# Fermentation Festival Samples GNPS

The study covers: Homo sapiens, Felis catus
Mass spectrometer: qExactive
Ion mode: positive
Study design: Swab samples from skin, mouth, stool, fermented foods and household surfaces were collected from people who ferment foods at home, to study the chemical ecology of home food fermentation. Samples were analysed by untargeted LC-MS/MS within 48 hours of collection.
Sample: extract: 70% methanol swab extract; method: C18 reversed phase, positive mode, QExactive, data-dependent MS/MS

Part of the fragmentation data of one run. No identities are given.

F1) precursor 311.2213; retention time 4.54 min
107.086; 3511 / 109.101; 6201 / 111.081; 2231 / 119.086; 3267 / 121.101; 3445 / 123.080; 2544 / 125.096; 2908 / 127.112; 2084 / 133.101; 3538 / 135.117; 2661 / 137.096; 3201 / 139.075; 3413 / 139.112; 2196 / 149.096; 2615 / 151.112; 2529 / 155.106; 5674 / 159.117; 2102 / 163.111; 3357 / 165.127; 1909 / 177.127; 2147 / 181.122; 4138 / 223.132; 2632 / 229.195; 2137 / 247.206; 2517 / 265.218; 2114 / 275.200; 7847 / 293.210; 10000 / 293.264; 2292

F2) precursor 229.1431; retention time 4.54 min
109.101; 10000 / 119.086; 885 / 137.096; 583 / 155.106; 1234 / 173.117; 2301 / 229.143; 3789

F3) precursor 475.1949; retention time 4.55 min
105.034; 2123 / 149.024; 870 / 149.060; 10000 / 163.075; 1503 / 193.085; 772 / 415.185; 498

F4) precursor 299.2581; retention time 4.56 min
105.070; 3611 / 107.049; 7188 / 107.086; 6616 / 109.101; 10000 / 111.117; 9346 / 119.086; 5938 / 121.101; 7378 / 123.081; 2350 / 123.117; 6377 / 125.096; 7266 / 133.101; 6768 / 135.117; 5723 / 137.096; 2598 / 137.132; 2661 / 141.127; 4329 / 147.117; 6860 / 149.133; 4644 / 151.112; 3093 / 155.107; 2406 / 161.132; 6045 / 163.148; 3958 / 165.127; 2920 / 175.148; 3120 / 179.143; 2490 / 189.163; 3638 / 235.169; 2644 / 245.226; 8389 / 263.236; 3386

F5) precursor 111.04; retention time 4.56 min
102.956; 10000

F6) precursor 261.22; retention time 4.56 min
105.070; 850 / 107.086; 1245 / 109.101; 1048 / 119.086; 765 / 121.101; 2913 / 131.085; 906 / 133.101; 1825 / 135.117; 2048 / 137.096; 862 / 145.101; 1750 / 147.117; 1714 / 149.023; 1578 / 149.096; 4724 / 149.133; 910 / 151.111; 613 / 159.116; 1078 / 161.132; 2488 / 163.111; 1556 / 163.148; 679 / 173.132; 1235 / 175.148; 737 / 177.127; 1212 / 187.148; 818 / 191.143; 795 / 233.226; 630 / 243.138; 709 / 243.211; 4622 / 261.221; 10000

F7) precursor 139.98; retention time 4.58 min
111.968; 463 / 116.966; 10000 / 139.982; 5986

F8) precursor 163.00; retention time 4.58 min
105.034; 3694 / 116.966; 2917 / 139.982; 10000

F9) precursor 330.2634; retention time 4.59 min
105.070; 2115 / 107.086; 3484 / 109.101; 7598 / 111.081; 2915 / 119.086; 4243 / 121.101; 3311 / 123.117; 3652 / 125.096; 5000 / 133.101; 2793 / 135.117; 3135 / 137.096; 2356 / 139.112; 1755 / 147.117; 2418 / 149.132; 2332 / 155.106; 4229 / 157.086; 1432 / 161.132; 1853 / 165.127; 1306 / 173.117; 4019 / 175.096; 2761 / 189.112; 2830 / 193.123; 1298 / 231.211; 1506 / 241.195; 1407 / 259.205; 2107 / 277.216; 10000 / 294.279; 1630 / 295.227; 1462

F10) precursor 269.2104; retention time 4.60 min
105.070; 1638 / 107.086; 4292 / 109.102; 2556 / 111.080; 1136 / 117.070; 1300 / 119.086; 1307 / 121.065; 1837 / 121.101; 4304 / 123.117; 3767 / 125.096; 1454 / 131.085; 1993 / 133.101; 2086 / 135.080; 5762 / 135.117; 3440 / 137.096; 733 / 141.127; 10000 / 147.117; 742 / 149.096; 2834 / 149.133; 2581 / 153.091; 1168 / 159.117; 2996 / 163.147; 699 / 191.179; 2306 / 197.012; 2106 / 215.179; 3706 / 223.205; 1250 / 233.190; 4297 / 251.200; 7227

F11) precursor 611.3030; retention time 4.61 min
125.096; 285 / 189.111; 344 / 197.078; 1228 / 211.094; 2656 / 213.112; 503 / 227.128; 1121 / 367.206; 237 / 423.197; 4497 / 437.213; 2632 / 611.300; 10000

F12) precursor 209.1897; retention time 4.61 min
105.070; 2015 / 107.049; 2216 / 107.086; 6406 / 109.101; 6328 / 111.044; 2028 / 111.081; 2700 / 121.065; 1780 / 121.101; 8271 / 123.081; 2539 / 123.117; 2683 / 125.096; 2133 / 131.085; 2170 / 133.101; 2032 / 135.117; 10000 / 145.101; 3062 / 149.096; 2209 / 149.133; 4058 / 151.112; 2927 / 153.091; 1089 / 153.127; 4448 / 163.111; 3345 / 163.148; 1730 / 173.096; 1836 / 173.132; 2886 / 191.107; 4321 / 191.143; 2290 / 191.179; 9951 / 209.190; 7466

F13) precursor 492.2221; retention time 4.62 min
105.034; 2644 / 117.091; 508 / 149.023; 3875 / 149.060; 5288 / 163.075; 10000 / 193.086; 715

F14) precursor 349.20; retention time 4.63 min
121.101; 407 / 125.096; 486 / 151.096; 561 / 203.104; 550 / 275.125; 10000 / 331.188; 2678 / 349.198; 6982

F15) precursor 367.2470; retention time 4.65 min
125.096; 428 / 152.995; 1559 / 162.979; 1660 / 180.989; 10000 / 237.052; 414 / 275.199; 555 / 293.210; 1449 / 367.246; 1088

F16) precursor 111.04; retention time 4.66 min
111.044; 5176 / 111.055; 677 / 111.081; 10000 / 111.092; 2712

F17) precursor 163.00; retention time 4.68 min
105.034; 6440 / 116.966; 2749 / 139.982; 10000

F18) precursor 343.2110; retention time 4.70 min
105.034; 729 / 107.086; 2063 / 109.101; 10000 / 111.081; 1174 / 119.086; 1957 / 121.101; 1924 / 125.096; 5815 / 133.101; 1984 / 135.081; 858 / 135.117; 2368 / 137.096; 5044 / 139.112; 757 / 145.101; 1050 / 149.060; 826 / 151.111; 1453 / 153.091; 1217 / 155.106; 6055 / 163.075; 1368 / 163.112; 2937 / 171.101; 1691 / 173.096; 803 / 181.123; 906 / 189.112; 4619 / 227.128; 1454 / 240.232; 1893 / 279.232; 716 / 289.216; 1151 / 307.227; 2487

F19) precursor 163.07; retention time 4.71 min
105.034; 7183 / 116.966; 2986 / 139.982; 10000

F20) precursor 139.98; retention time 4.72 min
111.968; 500 / 116.966; 10000 / 139.982; 6504

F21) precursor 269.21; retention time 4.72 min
107.086; 3727 / 109.101; 3481 / 111.081; 1258 / 113.060; 3587 / 115.039; 1096 / 119.085; 1945 / 121.101; 10000 / 123.117; 3808 / 125.096; 2304 / 131.085; 1648 / 133.101; 1504 / 135.080; 1700 / 135.117; 3713 / 137.096; 1233 / 145.101; 1452 / 147.116; 1484 / 149.096; 2391 / 149.132; 2531 / 159.116; 1274 / 167.106; 2851 / 191.179; 1142 / 195.102; 1886 / 205.195; 2980 / 209.190; 1504 / 215.178; 3058 / 223.205; 1953 / 233.189; 3120 / 251.200; 3372

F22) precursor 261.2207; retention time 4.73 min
105.070; 834 / 107.086; 1594 / 109.101; 1741 / 117.070; 593 / 119.086; 814 / 121.028; 667 / 121.101; 3311 / 123.117; 664 / 131.086; 1672 / 133.101; 2200 / 135.117; 1941 / 145.101; 783 / 147.116; 2000 / 149.023; 4888 / 149.096; 1333 / 149.132; 1388 / 159.044; 1365 / 159.117; 1621 / 161.133; 1182 / 163.112; 790 / 163.148; 640 / 173.133; 1327 / 175.148; 533 / 177.127; 569 / 217.196; 564 / 233.225; 537 / 243.211; 6479 / 261.221; 10000

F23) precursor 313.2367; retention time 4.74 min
105.070; 892 / 107.086; 1343 / 109.101; 2220 / 111.081; 637 / 113.096; 1536 / 119.085; 1248 / 121.101; 1173 / 123.117; 978 / 125.096; 2260 / 127.112; 1102 / 133.101; 2190 / 135.117; 825 / 137.096; 573 / 139.111; 613 / 147.116; 1140 / 149.096; 589 / 149.133; 665 / 151.112; 2047 / 161.132; 539 / 165.127; 2891 / 173.117; 596 / 179.143; 1134 / 189.112; 686 / 231.210; 597 / 259.205; 1064 / 268.263; 2467 / 277.216; 8442 / 295.226; 10000

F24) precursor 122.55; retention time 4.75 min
100.025; 10000 / 105.034; 6827 / 111.849; 4765 / 116.965; 5158

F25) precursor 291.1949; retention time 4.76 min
107.049; 1862 / 107.086; 2278 / 109.101; 4111 / 119.086; 1969 / 121.101; 1619 / 131.085; 1401 / 133.102; 1152 / 135.081; 1316 / 135.117; 1127 / 137.096; 5566 / 145.101; 2556 / 147.080; 1539 / 149.096; 1267 / 151.112; 1261 / 161.132; 1152 / 163.112; 4485 / 165.091; 2198 / 171.116; 2300 / 173.096; 1775 / 179.107; 2744 / 189.127; 2998 / 191.106; 1711 / 193.122; 1252 / 207.138; 8784 / 245.190; 6509 / 255.174; 1561 / 273.184; 4512 / 291.195; 10000

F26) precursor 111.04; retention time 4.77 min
111.044; 2529 / 111.081; 10000 / 111.092; 1426

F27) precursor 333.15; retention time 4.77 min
105.034; 1830 / 106.037; 752 / 149.060; 10000 / 150.063; 9199

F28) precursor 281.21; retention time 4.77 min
105.070; 674 / 107.049; 460 / 107.086; 1539 / 109.065; 476 / 109.101; 2167 / 119.086; 966 / 121.101; 1127 / 123.080; 463 / 125.096; 1226 / 133.101; 927 / 135.081; 417 / 135.117; 950 / 137.096; 2925 / 139.112; 444 / 147.117; 1207 / 149.096; 934 / 149.133; 480 / 151.112; 6953 / 161.133; 654 / 165.127; 1307 / 171.116; 585 / 175.112; 410 / 207.137; 721 / 217.195; 405 / 235.206; 597 / 245.190; 877 / 263.200; 10000 / 281.211; 9121

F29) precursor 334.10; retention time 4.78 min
105.034; 9546 / 149.060; 10000 / 150.063; 1857 / 151.065; 1115 / 179.001; 1172 / 197.012; 2158 / 215.022; 592 / 267.053; 1581 / 285.064; 403

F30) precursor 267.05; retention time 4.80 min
105.034; 1462 / 109.101; 418 / 179.001; 1957 / 197.012; 10000 / 214.987; 605 / 215.022; 3901 / 267.054; 1125

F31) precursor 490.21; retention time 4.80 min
105.034; 7866 / 149.060; 10000 / 197.012; 923 / 267.053; 1307 / 273.077; 520 / 334.095; 7524 / 345.063; 542 / 371.079; 2810 / 389.089; 438 / 475.106; 7866 / 476.110; 681

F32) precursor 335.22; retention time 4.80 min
105.034; 10000 / 106.037; 3052 / 149.060; 8706 / 150.063; 4202 / 151.065; 1201 / 152.067; 431 / 179.001; 595 / 197.012; 2754 / 198.015; 817 / 215.022; 869 / 267.053; 1329 / 268.057; 698 / 335.218; 1257

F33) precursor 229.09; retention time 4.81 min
105.034; 3882 / 151.039; 10000

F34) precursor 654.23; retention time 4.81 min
337.104; 5669 / 338.107; 9922 / 339.110; 10000 / 340.112; 5435

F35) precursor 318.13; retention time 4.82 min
105.034; 2507 / 106.037; 2015 / 107.040; 679 / 149.060; 6968 / 150.063; 10000 / 151.065; 6938 / 152.067; 4485

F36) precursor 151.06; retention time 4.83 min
105.034; 7194 / 106.037; 5476 / 107.040; 10000

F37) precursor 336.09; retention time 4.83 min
105.034; 10000 / 106.037; 1481 / 149.060; 8555 / 150.063; 1691 / 151.065; 796 / 197.012; 572 / 201.005; 1829 / 219.015; 624 / 271.046; 1332

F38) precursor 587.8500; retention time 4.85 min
105.034; 4033 / 125.096; 545 / 133.085; 1018 / 149.060; 10000 / 150.063; 2559 / 189.112; 578 / 220.992; 2776 / 221.994; 1224 / 227.128; 1177 / 247.008; 8799 / 248.010; 4688 / 261.024; 418 / 273.023; 5503 / 274.025; 4353 / 291.034; 7866 / 292.036; 5674 / 407.329; 1086

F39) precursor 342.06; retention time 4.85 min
105.034; 10000 / 149.060; 7905 / 150.984; 906 / 212.984; 809 / 220.989; 739 / 239.000; 1875 / 265.015; 1578 / 283.026; 2969

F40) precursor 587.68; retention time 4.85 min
105.034; 2876 / 116.966; 570 / 149.060; 9009 / 150.063; 907 / 220.992; 3428 / 247.008; 10000 / 248.009; 995 / 261.024; 804 / 273.023; 6631 / 274.026; 957 / 291.034; 8604 / 292.036; 1254 / 407.332; 776

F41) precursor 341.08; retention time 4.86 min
105.034; 10000 / 148.989; 789 / 149.060; 7671 / 210.989; 707 / 218.994; 596 / 237.004; 1687 / 263.020; 1509 / 281.031; 2417

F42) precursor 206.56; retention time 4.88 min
105.034; 10000 / 179.001; 1132 / 197.012; 5322

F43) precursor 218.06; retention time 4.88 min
105.034; 10000 / 179.001; 1178 / 197.012; 4980 / 215.022; 1816

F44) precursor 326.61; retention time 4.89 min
105.034; 7397 / 106.037; 506 / 149.060; 10000 / 150.063; 1005 / 303.071; 594 / 311.075; 554

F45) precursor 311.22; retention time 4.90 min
105.070; 972 / 107.049; 811 / 107.086; 1403 / 109.065; 894 / 109.101; 1887 / 111.081; 1893 / 119.086; 1356 / 121.101; 1464 / 123.117; 781 / 125.096; 1400 / 131.086; 1106 / 133.101; 1636 / 135.080; 871 / 135.117; 1100 / 137.096; 2386 / 145.101; 1015 / 147.117; 894 / 149.096; 1174 / 151.111; 2272 / 155.107; 1487 / 159.117; 770 / 163.111; 1180 / 165.127; 895 / 177.127; 1118 / 209.117; 766 / 247.205; 952 / 275.200; 3235 / 293.210; 10000

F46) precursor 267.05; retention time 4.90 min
105.034; 1646 / 109.101; 424 / 123.080; 522 / 133.101; 444 / 179.001; 1973 / 197.012; 10000 / 214.987; 657 / 215.022; 3354 / 225.184; 1312 / 249.185; 898 / 267.053; 1048

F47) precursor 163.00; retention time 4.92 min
105.034; 6074 / 116.966; 2861 / 139.982; 10000

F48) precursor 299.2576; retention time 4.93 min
105.070; 2404 / 107.086; 3792 / 109.101; 10000 / 111.081; 1482 / 111.117; 5645 / 119.086; 3718 / 121.101; 4185 / 123.081; 1367 / 123.117; 7734 / 133.101; 5967 / 135.117; 3369 / 137.096; 2009 / 137.132; 3562 / 141.127; 7397 / 147.117; 4854 / 149.133; 2859 / 151.111; 2563 / 155.143; 7734 / 161.132; 4680 / 163.148; 2222 / 165.127; 2183 / 175.148; 3274 / 179.143; 1577 / 189.163; 2034 / 235.242; 1614 / 245.226; 5908 / 253.252; 1569 / 263.236; 3137

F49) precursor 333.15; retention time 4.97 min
105.034; 1449 / 106.037; 773 / 149.060; 10000 / 150.063; 9414

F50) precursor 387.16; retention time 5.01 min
136.921; 1021 / 154.932; 2703 / 172.943; 7588 / 190.953; 5557 / 323.119; 2257 / 341.130; 10000 / 359.140; 1357

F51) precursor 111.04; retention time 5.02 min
111.044; 3662 / 111.055; 623 / 111.081; 10000 / 111.092; 1805
